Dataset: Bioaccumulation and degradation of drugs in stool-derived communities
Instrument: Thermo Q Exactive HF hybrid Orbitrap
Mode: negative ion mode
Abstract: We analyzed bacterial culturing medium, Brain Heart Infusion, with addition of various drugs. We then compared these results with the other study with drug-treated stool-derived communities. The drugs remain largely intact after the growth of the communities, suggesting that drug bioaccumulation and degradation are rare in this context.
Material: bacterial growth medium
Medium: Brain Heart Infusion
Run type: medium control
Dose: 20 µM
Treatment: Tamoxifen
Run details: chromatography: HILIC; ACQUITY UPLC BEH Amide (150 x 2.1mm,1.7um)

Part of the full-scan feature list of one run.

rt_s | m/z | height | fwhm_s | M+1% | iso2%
210 | 273.942 | 1.6e5 | 14 | - | -
211 | 258.916 | 1.9e5 | 35 | - | -
211 | 100.933 | 9.4e5 | 4 | - | -
211 | 96.969 | 1.3e6 | 4 | - | -
211 | 116.071 | 1.0e6 | 3 | - | -
212 | 118.050 | 3.7e5 | 3 | - | -
213 | 128.035 | 1.2e6 | 2 | - | -
213 | 134.894 | 3.0e5 | 4 | - | -
214 | 111.008 | 2.7e5 | 10 | 8 | -
214 | 190.970 | 1.3e5 | 3 | - | -
214 | 100.933 | 1.3e6 | 6 | - | -
214 | 68.995 | 9.5e5 | 2 | - | -
214 | 144.923 | 8.4e5 | 19 | - | -
214 | 299.919 | 2.1e5 | 25 | - | -
214 | 257.819 | 1.4e5 | 12 | - | -
214 | 119.034 | 1.9e5 | 1 | - | -
214 | 255.822 | 1.2e5 | 15 | - | -
214 | 61.987 | 7.8e5 | 2 | - | -
215 | 128.035 | 1.3e6 | 2 | - | -
216 | 173.926 | 4.7e5 | 20 | - | -
216 | 115.920 | 1.3e6 | 2 | 1 | -
216 | 118.050 | 3.7e5 | 5 | - | -
216 | 116.071 | 1.1e6 | 2 | - | -
217 | 68.995 | 8.9e5 | 3 | - | -
217 | 117.928 | 3.4e5 | 22 | - | -
217 | 114.933 | 1.6e5 | 21 | - | -
217 | 96.969 | 1.3e6 | 3 | - | -
218 | 164.956 | 3.5e5 | 36 | - | -
218 | 115.920 | 1.2e6 | 2 | - | -
219 | 113.008 | 1.5e5 | 3 | - | -
219 | 68.995 | 9.0e5 | 1 | - | -
219 | 100.933 | 1.0e6 | 8 | - | -
219 | 112.962 | 1.9e5 | 3 | - | -
220 | 115.920 | 1.1e6 | 4 | - | -
220 | 68.995 | 8.3e5 | 2 | - | -
220 | 146.965 | 6.2e5 | 20 | - | -
221 | 96.969 | 1.3e6 | 4 | - | -
222 | 128.035 | 1.3e6 | 9 | - | -
222 | 116.071 | 1.1e6 | 1 | - | -
223 | 111.008 | 2.1e5 | 7 | - | -
223 | 118.050 | 3.7e5 | 7 | - | -
224 | 68.995 | 8.0e5 | 1 | - | -
224 | 112.963 | 1.9e5 | 5 | - | -
224 | 248.960 | 1.9e5 | 15 | - | -
225 | 197.963 | 5.1e5 | 20 | - | -
225 | 128.035 | 1.2e6 | 3 | - | -
226 | 181.947 | 1.4e5 | 19 | - | -
226 | 119.946 | 1.4e5 | 13 | - | -
227 | 102.956 | 1.4e5 | 15 | - | -
227 | 115.920 | 9.2e5 | 5 | - | -
227 | 100.933 | 8.4e5 | 1 | - | -
